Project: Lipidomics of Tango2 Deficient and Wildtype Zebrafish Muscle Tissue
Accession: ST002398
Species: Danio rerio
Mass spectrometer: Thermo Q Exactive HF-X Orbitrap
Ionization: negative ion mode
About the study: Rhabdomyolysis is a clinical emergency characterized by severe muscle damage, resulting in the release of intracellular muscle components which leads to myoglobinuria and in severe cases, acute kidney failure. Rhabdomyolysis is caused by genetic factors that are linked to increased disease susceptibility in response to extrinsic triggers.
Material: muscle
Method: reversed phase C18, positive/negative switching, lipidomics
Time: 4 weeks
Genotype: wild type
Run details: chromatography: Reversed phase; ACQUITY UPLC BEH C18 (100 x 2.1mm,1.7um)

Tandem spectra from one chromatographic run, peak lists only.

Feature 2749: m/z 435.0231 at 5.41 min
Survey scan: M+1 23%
mz: [172.118,181.981,215.982,280.297,327.004,347.010,395.008,415.013,435.023]
int: [0.01,0.01,0.07,0.01,0.03,0.02,0.02,0.02,1.00]

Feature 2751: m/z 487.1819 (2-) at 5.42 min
mz: [56.217,60.609,68.705,70.944,73.040,85.040,125.872,126.881,145.765,157.862,173.058,190.832,201.095,211.120,218.079,259.107,282.139,302.985,414.167,487.184]
int: [0.06,0.09,0.07,0.06,0.70,0.10,0.23,0.08,0.06,0.05,0.08,0.06,0.07,0.06,0.34,1.00,0.06,0.06,0.53,0.62]

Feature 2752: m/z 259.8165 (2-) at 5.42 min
mz: [55.754,57.698,60.608,64.998,85.714,192.988,203.832,205.830,217.851,218.075,218.988,221.842,223.839,238.994,244.750,259.818,274.068]
int: [0.01,0.01,0.01,0.01,0.01,0.01,0.02,0.02,0.02,0.07,0.02,1.00,0.67,0.02,0.01,0.03,0.01]

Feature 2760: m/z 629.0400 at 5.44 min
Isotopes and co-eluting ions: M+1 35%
mz: [60.928,162.839,391.290,416.022,521.022,629.040]
int: [0.05,0.02,0.02,0.03,0.03,1.00]

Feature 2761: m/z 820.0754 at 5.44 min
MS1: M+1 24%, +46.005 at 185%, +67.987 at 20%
mz: [72.974,218.997,256.091,265.889,305.249,311.693,364.894,717.680,820.073]
int: [0.18,0.56,0.19,0.17,0.43,0.18,0.16,0.18,1.00]

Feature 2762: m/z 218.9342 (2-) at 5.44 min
mz: [60.777,61.988,127.870,129.867,132.990,154.992,160.842,170.987,174.990,175.037,178.992,184.876,190.992,198.980,198.999,201.835,201.879,202.886,215.699,215.726]
int: [0.09,0.06,0.07,0.18,0.07,0.08,1.00,0.16,0.43,0.10,0.22,0.11,0.10,0.23,0.19,0.29,0.15,0.12,0.17,0.38]

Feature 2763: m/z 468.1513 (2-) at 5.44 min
mz: [60.926,86.752,104.214,104.988,106.099,108.881,125.492,125.872,126.880,135.908,141.868,148.538,155.883,157.862,162.839,164.835,168.891,395.122,468.152]
int: [0.06,0.03,0.03,0.03,0.03,0.02,0.03,0.48,0.19,0.03,0.05,0.03,0.06,0.11,0.71,0.03,0.06,1.00,0.04]

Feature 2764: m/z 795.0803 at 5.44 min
mz: [60.925,73.911,84.111,150.828,254.103,279.233,280.237,281.242,301.704,514.296,624.520,795.077]
int: [0.20,0.09,0.09,0.09,0.08,1.00,0.84,0.10,0.23,0.10,0.09,0.33]

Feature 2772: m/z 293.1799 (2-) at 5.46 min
mz: [51.906,60.573,61.880,89.584,92.994,96.959,115.670,126.227,164.836,219.100,219.126,233.003,242.987,244.983,252.990,272.996,293.180]
int: [0.01,0.02,0.01,0.01,0.01,0.58,0.01,0.01,0.01,0.02,0.03,0.02,0.01,0.01,0.05,0.04,1.00]

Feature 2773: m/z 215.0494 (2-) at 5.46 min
mz: [60.576,61.956,69.434,83.604,93.274,122.893,125.096,125.872,126.880,128.995,153.128,157.863,159.041,166.993,170.870,171.102,182.859,186.896,194.987,195.007,197.118,219.043]
int: [0.04,0.02,0.02,0.02,0.02,0.06,0.02,1.00,0.08,0.04,0.03,0.26,0.04,0.12,0.04,0.02,0.15,0.04,0.18,0.04,0.04,0.09]

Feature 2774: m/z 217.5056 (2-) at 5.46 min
mz: [60.567,60.570,61.987,68.995,125.872,126.872,127.869,128.878,145.026,146.082,155.886,156.894,158.846,159.860,172.867,172.993,173.058,176.995,181.897,197.002,199.880,219.310]
int: [0.02,0.02,0.01,0.02,0.03,0.02,1.00,0.09,0.08,0.02,0.02,0.02,0.05,0.29,0.02,0.13,0.02,0.02,0.06,0.03,0.02,0.05]

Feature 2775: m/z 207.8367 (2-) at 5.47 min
mz: [60.713,118.992,122.893,125.872,127.869,134.514,157.863,159.860,161.885,162.839,162.982,163.846,163.985,176.857,190.309,207.837,216.266,216.293]
int: [0.01,0.01,0.02,0.52,1.00,0.01,0.15,0.26,0.02,0.42,0.01,0.43,0.03,0.02,0.01,0.06,0.04,0.04]

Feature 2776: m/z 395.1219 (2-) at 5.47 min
mz: [50.153,60.713,62.470,64.566,87.882,96.959,112.241,117.941,125.873,126.880,127.870,146.411,216.258,216.285,265.151,286.995,301.713,306.999,334.991,354.998,374.998,395.122]
int: [0.02,0.08,0.03,0.03,0.02,0.03,0.03,0.03,0.16,0.46,0.03,0.02,0.13,0.11,0.04,0.09,0.04,0.04,0.04,0.03,0.05,1.00]

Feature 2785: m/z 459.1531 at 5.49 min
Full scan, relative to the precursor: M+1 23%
mz: [60.926,160.841,182.121,188.996,215.766,215.797,245.063,245.091,459.152]
int: [0.04,0.06,0.03,0.03,0.23,0.05,0.07,1.00,0.31]

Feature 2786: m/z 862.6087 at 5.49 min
mz: [60.926,60.930,93.051,146.896,213.015,510.031,555.213,701.718,721.492]
int: [0.68,0.41,0.37,0.35,1.00,0.37,0.37,0.53,0.41]

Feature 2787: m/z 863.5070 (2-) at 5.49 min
mz: [129.420,219.010,364.210,387.020,399.038,435.020,629.030,1669.268]
int: [0.24,1.00,0.23,0.25,0.22,0.80,0.25,0.25]

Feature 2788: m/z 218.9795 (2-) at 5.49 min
mz: [60.575,60.578,61.987,127.870,128.870,129.867,132.990,152.996,160.842,161.856,170.987,171.004,174.990,175.037,178.992,184.876,190.992,198.982,198.999,201.834,201.879,202.887]
int: [0.06,0.06,0.08,0.11,0.08,0.20,0.09,0.06,1.00,0.08,0.20,0.06,0.47,0.10,0.18,0.09,0.09,0.18,0.33,0.32,0.12,0.13]

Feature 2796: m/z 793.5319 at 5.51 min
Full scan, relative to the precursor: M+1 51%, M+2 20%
mz: [96.959,279.233,327.984,350.727,513.288,793.533]
int: [0.04,1.00,0.02,0.02,0.07,0.40]

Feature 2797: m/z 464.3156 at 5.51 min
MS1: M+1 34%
mz: [60.926,78.958,96.959,122.000,140.011,152.995,160.841,162.838,196.038,198.817,265.256,267.270,322.955,403.261,464.316]
int: [0.05,0.75,0.04,0.04,0.51,0.07,0.06,0.03,0.73,0.02,0.03,0.47,0.02,0.08,1.00]

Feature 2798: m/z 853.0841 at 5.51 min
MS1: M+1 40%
mz: [60.925,60.928,121.102,213.014,301.711,348.070,494.131,853.093]
int: [0.18,0.24,0.12,0.15,0.17,0.11,0.11,1.00]

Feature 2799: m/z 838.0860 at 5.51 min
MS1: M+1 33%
mz: [100.988,215.236,215.262,569.140,610.985,707.979,838.081]
int: [0.07,0.23,1.00,0.09,0.09,0.08,0.17]

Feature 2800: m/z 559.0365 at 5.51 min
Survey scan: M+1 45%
mz: [56.055,160.841,215.245,352.127,464.191,539.028,559.036]
int: [0.02,0.03,0.28,0.02,0.02,0.02,1.00]

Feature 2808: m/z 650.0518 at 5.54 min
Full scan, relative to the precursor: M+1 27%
mz: [213.015,215.168,215.194,348.021,414.149,435.024,436.028,650.051]
int: [0.23,0.16,0.38,0.04,0.04,0.15,0.09,1.00]

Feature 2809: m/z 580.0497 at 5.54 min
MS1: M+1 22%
mz: [60.926,160.842,176.073,215.130,215.162,215.197,215.224,215.251,367.036,471.166,491.046,559.028,560.044,580.050]
int: [0.01,0.01,0.01,0.01,0.05,0.04,0.01,0.01,0.09,0.01,0.02,0.01,0.01,1.00]

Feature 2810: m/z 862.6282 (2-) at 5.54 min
mz: [60.797,67.845,128.614,191.701,206.564,213.014,215.573,283.230,804.291]
int: [0.19,0.08,0.08,0.07,0.08,0.17,1.00,0.08,0.09]

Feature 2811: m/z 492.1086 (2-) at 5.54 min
mz: [54.433,59.957,60.746,77.883,137.884,152.405,160.842,162.839,164.834,202.887,215.960,215.986,217.866,220.853,301.788,456.133,463.979,492.108]
int: [0.06,0.08,0.13,0.07,0.07,0.09,1.00,0.16,0.07,0.08,0.22,0.58,0.08,0.76,0.08,0.60,0.07,0.22]

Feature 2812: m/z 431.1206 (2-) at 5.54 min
mz: [57.008,60.743,85.001,91.919,103.240,143.049,160.842,162.839,163.839,164.836,171.055,173.058,199.038,215.952,215.978,231.075,231.722,346.410,370.989,390.994,411.001,431.126]
int: [0.07,0.11,0.05,0.05,0.05,0.06,0.06,0.53,0.08,0.10,0.07,0.41,0.63,0.19,0.29,1.00,0.05,0.05,0.06,0.15,0.19,0.14]

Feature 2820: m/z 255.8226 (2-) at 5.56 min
mz: [201.834,217.850,219.845,255.823]
int: [0.01,0.02,1.00,0.02]

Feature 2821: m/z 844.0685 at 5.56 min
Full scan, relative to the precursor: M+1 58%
mz: [68.917,79.042,145.832,219.020,500.945,668.062,691.875,786.125]
int: [0.26,0.26,0.29,1.00,0.28,0.27,0.26,0.35]

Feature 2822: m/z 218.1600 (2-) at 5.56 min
mz: [56.643,60.928,61.987,127.869,128.878,158.846,158.892,159.860,170.988,172.867,174.990,175.037,178.992,181.898,198.981,198.999]
int: [0.01,0.03,0.02,1.00,0.08,0.04,0.02,0.27,0.03,0.03,0.07,0.01,0.04,0.06,0.03,0.02]

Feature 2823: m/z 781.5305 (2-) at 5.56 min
mz: [55.418,60.590,60.799,75.361,109.138,110.958,118.511,125.136,153.377,181.910,215.547,215.573,224.285,254.510,267.234,781.528]
int: [0.10,0.11,0.24,0.14,0.12,0.15,0.13,0.12,0.12,0.12,1.00,0.42,0.13,0.12,0.53,0.30]

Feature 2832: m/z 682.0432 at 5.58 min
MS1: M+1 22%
mz: [60.921,60.926,128.836,143.011,187.795,213.015,229.010,306.113,425.023,453.033,650.051,682.042]
int: [0.04,0.05,0.05,0.16,0.04,0.39,0.06,0.04,0.05,1.00,0.08,0.45]

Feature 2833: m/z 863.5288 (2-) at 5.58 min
mz: [125.166,219.013,435.020,580.045,766.857,1608.591]
int: [0.23,1.00,0.79,0.30,0.24,0.29]

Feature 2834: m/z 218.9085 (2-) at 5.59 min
mz: [60.587,61.987,127.869,128.870,129.866,132.989,135.024,158.893,160.842,161.855,170.987,174.990,175.037,178.992,184.877,190.992,198.980,199.000,201.835,201.879,202.887]
int: [0.08,0.06,0.10,0.13,0.25,0.08,0.09,0.09,1.00,0.07,0.19,0.45,0.15,0.19,0.12,0.12,0.30,0.31,0.38,0.12,0.11]

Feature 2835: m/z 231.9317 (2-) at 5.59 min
mz: [60.643,84.938,99.925,100.933,115.919,116.928,127.870,128.877,128.928,129.936,142.944,143.952,144.923,157.931,159.042,159.859,175.942,181.897,186.934,187.942,204.884,217.296]
int: [0.13,0.18,0.88,0.46,0.54,0.46,0.89,0.14,0.11,0.28,0.29,0.46,0.24,0.15,0.10,0.33,1.00,0.26,0.54,0.60,0.17,0.53]

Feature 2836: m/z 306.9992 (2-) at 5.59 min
mz: [55.001,60.642,64.985,80.441,96.959,190.991,217.288,218.988,226.994,231.148,240.990,266.984,286.991,300.952,301.705,307.000]
int: [0.02,0.05,0.02,0.02,0.05,0.03,0.17,0.04,0.03,0.03,0.04,0.13,0.24,0.03,0.03,1.00]

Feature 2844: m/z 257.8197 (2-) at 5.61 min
mz: [203.832,215.597,219.846,221.842,257.819]
int: [0.02,0.04,0.48,1.00,0.03]

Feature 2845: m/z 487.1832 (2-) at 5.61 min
mz: [51.405,60.577,73.040,73.693,85.040,86.470,125.873,160.842,164.836,173.058,219.007,259.107,292.159,414.166,437.217,487.184]
int: [0.05,0.08,0.74,0.06,0.09,0.05,0.06,0.06,0.17,0.09,0.29,1.00,0.06,0.21,0.06,0.54]

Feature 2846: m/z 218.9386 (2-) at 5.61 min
mz: [60.731,61.987,127.870,129.866,159.893,160.842,166.865,170.987,174.990,175.037,178.993,184.876,190.992,198.983,198.999,201.835,201.878,202.887,216.105]
int: [0.08,0.08,0.08,0.13,0.06,1.00,0.06,0.13,0.26,0.11,0.17,0.10,0.08,0.19,0.21,0.30,0.09,0.12,0.32]

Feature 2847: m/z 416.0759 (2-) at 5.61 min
mz: [60.732,60.734,65.372,125.873,126.880,128.877,160.842,162.839,169.487,172.467,175.929,211.132,216.070,216.095,271.330,301.702,309.017,381.104,416.076]
int: [0.02,0.02,0.01,0.01,0.02,0.02,1.00,0.05,0.01,0.01,0.01,0.01,0.09,0.03,0.01,0.02,0.01,0.02,0.26]

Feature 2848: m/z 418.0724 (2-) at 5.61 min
mz: [60.732,87.329,93.354,127.870,160.841,162.839,164.835,209.469,216.070,216.092,254.854,313.648,332.496,381.104,383.106,418.074]
int: [0.03,0.01,0.01,0.02,0.04,1.00,0.01,0.01,0.14,0.02,0.01,0.01,0.01,0.01,0.02,0.31]

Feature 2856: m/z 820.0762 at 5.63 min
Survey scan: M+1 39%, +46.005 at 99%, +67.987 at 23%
mz: [57.987,60.930,140.984,215.044,215.070,286.194,305.249,654.106,820.084]
int: [0.07,0.16,0.07,1.00,0.23,0.09,0.11,0.08,0.50]

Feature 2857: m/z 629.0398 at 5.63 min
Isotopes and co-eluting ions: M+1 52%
mz: [60.934,96.894,268.314,330.980,348.997,422.185,609.033,629.040]
int: [0.04,0.01,0.02,0.01,0.01,0.01,0.01,1.00]

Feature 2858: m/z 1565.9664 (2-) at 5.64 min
mz: [109.791,162.435,204.166,215.931,215.956,238.393,315.383,658.816]
int: [0.12,0.11,0.10,0.20,1.00,0.11,0.12,0.12]

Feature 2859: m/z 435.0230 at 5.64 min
mz: [215.971,215.998,327.007,347.012,367.017,374.995,395.009,415.012,435.023]
int: [0.03,0.03,0.02,0.02,0.01,0.01,0.01,0.02,1.00]

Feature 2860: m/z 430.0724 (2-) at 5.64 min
mz: [53.174,58.601,60.293,60.740,60.743,83.555,95.262,125.627,148.909,160.842,162.839,171.946,195.337,215.974,267.944,312.795,410.005,430.074]
int: [0.02,0.02,0.03,0.03,0.05,0.02,0.02,0.02,0.05,0.18,1.00,0.03,0.03,0.29,0.04,0.03,0.04,0.27]

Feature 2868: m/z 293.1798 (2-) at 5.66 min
mz: [51.895,60.388,60.925,60.928,83.081,96.959,105.795,106.423,128.023,137.549,151.040,159.238,164.836,212.999,242.985,252.989,254.483,272.998,293.180,301.704]
int: [0.01,0.01,0.01,0.02,0.01,0.48,0.01,0.01,0.01,0.01,0.01,0.01,0.02,0.01,0.02,0.04,0.01,0.05,1.00,0.03]

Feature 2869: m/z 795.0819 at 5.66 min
mz: [107.875,213.015,219.036,219.062,279.234,280.238,576.336,795.080]
int: [0.26,0.34,1.00,0.43,0.95,0.70,0.31,0.91]

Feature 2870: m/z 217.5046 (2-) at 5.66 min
mz: [60.658,60.661,61.987,99.925,124.890,125.872,126.872,127.869,128.877,133.045,133.131,145.027,146.030,155.886,156.894,158.846,159.860,172.867,172.992,176.996,181.897,197.002]
int: [0.02,0.02,0.01,0.01,0.02,0.04,0.02,1.00,0.07,0.01,0.02,0.07,0.02,0.02,0.03,0.06,0.30,0.05,0.11,0.02,0.05,0.03]

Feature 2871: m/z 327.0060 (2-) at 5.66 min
mz: [50.599,59.013,59.468,60.584,70.884,218.736,218.761,240.989,278.986,286.993,290.580,307.001,308.548,309.243,327.006]
int: [0.02,0.05,0.02,0.03,0.02,0.04,0.06,0.02,0.03,0.08,0.02,0.23,0.02,0.02,1.00]

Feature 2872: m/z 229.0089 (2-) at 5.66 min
mz: [60.583,80.916,92.995,99.925,100.925,116.994,125.873,142.992,157.862,161.002,167.144,178.992,181.897,182.955,185.059,188.997,204.884,209.003,211.134,218.730,218.755,229.010]
int: [0.02,0.28,0.02,0.01,0.02,0.01,0.08,0.02,0.02,0.02,0.01,0.02,0.04,0.02,0.01,0.04,0.04,0.04,0.02,0.03,0.02,1.00]

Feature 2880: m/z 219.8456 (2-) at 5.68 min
mz: [129.866,160.842,161.857,184.876,201.834,201.880,202.887,219.845]
int: [0.02,0.11,0.01,0.01,0.02,0.01,0.02,1.00]

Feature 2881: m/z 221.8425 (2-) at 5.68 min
mz: [154.992,162.839,176.836,184.876,186.873,201.879,202.887,203.832,203.876,204.884,218.914,219.845,221.843]
int: [0.01,0.14,0.02,0.01,0.01,0.01,0.01,0.02,0.01,0.01,0.01,0.01,1.00]

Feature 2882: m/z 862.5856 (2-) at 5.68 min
mz: [84.370,112.968,129.698,154.081,191.039,213.015,219.012,305.580,376.831,869.955]
int: [0.28,0.29,0.30,0.25,0.29,0.56,1.00,0.30,0.28,0.31]

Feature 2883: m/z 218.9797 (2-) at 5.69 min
mz: [60.768,128.869,129.866,132.989,158.892,160.842,161.857,170.986,174.990,175.038,178.992,184.876,190.992,198.982,198.999,201.835,201.879,202.887,215.754,215.780,237.856]
int: [0.09,0.06,0.15,0.06,0.06,1.00,0.06,0.10,0.33,0.05,0.11,0.10,0.07,0.19,0.16,0.25,0.09,0.10,0.18,0.28,0.07]

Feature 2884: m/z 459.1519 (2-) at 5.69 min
mz: [60.765,68.151,71.842,79.035,87.008,96.786,153.998,160.842,196.447,213.656,215.744,215.769,245.091,301.661,398.992,438.993,459.153,461.148,477.702]
int: [0.06,0.03,0.03,0.03,0.03,0.03,0.04,0.04,0.03,0.03,0.08,0.30,1.00,0.07,0.03,0.04,0.26,0.04,0.03]

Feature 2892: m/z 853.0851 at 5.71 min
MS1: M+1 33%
mz: [60.928,61.913,213.015,229.061,702.141,759.085,797.383,853.093]
int: [0.23,0.10,0.21,0.11,0.20,0.12,0.11,1.00]

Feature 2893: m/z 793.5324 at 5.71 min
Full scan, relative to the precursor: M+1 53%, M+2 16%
mz: [96.959,140.179,157.894,219.012,279.234,454.229,756.578,793.535]
int: [0.06,0.05,0.05,0.22,1.00,0.05,0.06,0.46]

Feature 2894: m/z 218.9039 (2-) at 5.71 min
mz: [60.641,61.987,127.869,128.869,129.867,132.990,154.992,158.893,160.842,161.856,170.987,174.990,175.037,178.992,184.876,190.992,198.983,198.998,201.835,202.886,217.361,217.388]
int: [0.08,0.11,0.10,0.07,0.19,0.09,0.07,0.10,1.00,0.07,0.14,0.43,0.10,0.23,0.11,0.10,0.22,0.26,0.30,0.10,0.15,0.15]

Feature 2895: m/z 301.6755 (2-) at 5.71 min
mz: [51.060,60.565,66.936,69.696,81.950,90.215,104.402,105.643,108.128,156.195,160.912,168.860,219.483,223.842,240.992,252.989,262.882,263.891,265.888]
int: [0.39,0.31,0.32,0.27,0.26,0.22,0.24,0.25,0.27,0.24,0.29,0.25,0.81,0.37,0.61,0.39,0.32,1.00,0.73]

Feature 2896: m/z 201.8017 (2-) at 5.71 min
mz: [61.987,141.867,159.878,159.893,164.836,166.833,184.876,201.802,219.476,219.846]
int: [0.02,0.09,0.03,0.10,1.00,0.32,0.03,0.82,0.02,0.08]

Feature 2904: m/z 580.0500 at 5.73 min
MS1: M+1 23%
mz: [60.926,60.929,101.112,111.975,148.830,160.841,206.910,367.035,491.040,504.158,559.037,560.043,580.050]
int: [0.02,0.01,0.01,0.01,0.01,0.01,0.01,0.09,0.01,0.01,0.02,0.02,1.00]

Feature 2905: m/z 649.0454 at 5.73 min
mz: [66.972,90.944,129.972,148.972,213.014,219.094,219.120,242.978,367.019,435.023,509.724,629.040,649.046]
int: [0.01,0.01,0.01,0.01,0.03,0.03,0.04,0.02,0.02,0.17,0.02,0.03,1.00]
